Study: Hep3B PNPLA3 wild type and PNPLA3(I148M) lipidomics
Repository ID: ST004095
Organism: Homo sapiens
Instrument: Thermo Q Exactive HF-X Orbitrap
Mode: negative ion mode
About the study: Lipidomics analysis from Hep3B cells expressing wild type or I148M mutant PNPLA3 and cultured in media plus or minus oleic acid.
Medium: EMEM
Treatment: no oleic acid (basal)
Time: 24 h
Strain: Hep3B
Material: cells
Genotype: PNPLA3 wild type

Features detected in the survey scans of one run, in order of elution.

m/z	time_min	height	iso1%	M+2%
560.2284	10.84	4.0e5	-	-
505.3506	10.84	3.3e5	42	-
864.5569	10.84	1.9e5	-	-
745.5059	10.84	1.9e5	-	-
495.4788	10.84	1.2e5	-	-
750.1650	10.84	1.1e5	-	-
822.5306	10.85	3.1e5	-	-
311.1686	10.85	3.1e5	-	-
762.1395	10.85	2.6e5	62	-
734.5357	10.85	2.5e5	-	-
719.5863	10.85	2.4e5	-	-
750.5933	10.85	2.4e5	-	-
685.4817	10.85	1.8e5	-	-
816.6560	10.85	1.3e5	-	-
699.6161	10.85	9.1e4	-	-
1447.1212	10.87	3.0e5	89	-
898.4827	10.87	2.5e5	-	-
720.5903	10.87	2.1e5	64	-
1568.0660	10.87	2.1e5	91	-
757.4032	10.87	1.5e5	-	-
735.5815	10.87	1.3e5	75	-
1465.0757	10.88	2.2e5	67	-
750.9090	10.88	2.1e5	-	-
762.1010	10.88	1.8e5	71	-
1594.0845	10.88	1.4e5	-	-
1500.1449	10.88	1.2e5	-	-
799.6141	10.90	2.4e5	-	-
864.5754	10.94	3.8e5	-	-
1582.1054	10.94	2.0e5	-	-
302.8319	10.94	1.7e5	-	-
1479.1107	10.95	2.6e5	100	-
777.9444	10.97	3.5e5	-	-
789.4833	10.97	2.6e5	-	-
1576.0761	10.98	3.7e5	75	57
794.5370	10.98	2.3e5	-	-
771.2698	11.00	3.1e5	-	-
879.5884	11.00	1.8e5	-	-
1505.1280	11.00	1.7e5	-	-
776.3901	11.01	2.7e5	-	-
793.5344	11.01	2.5e5	-	-
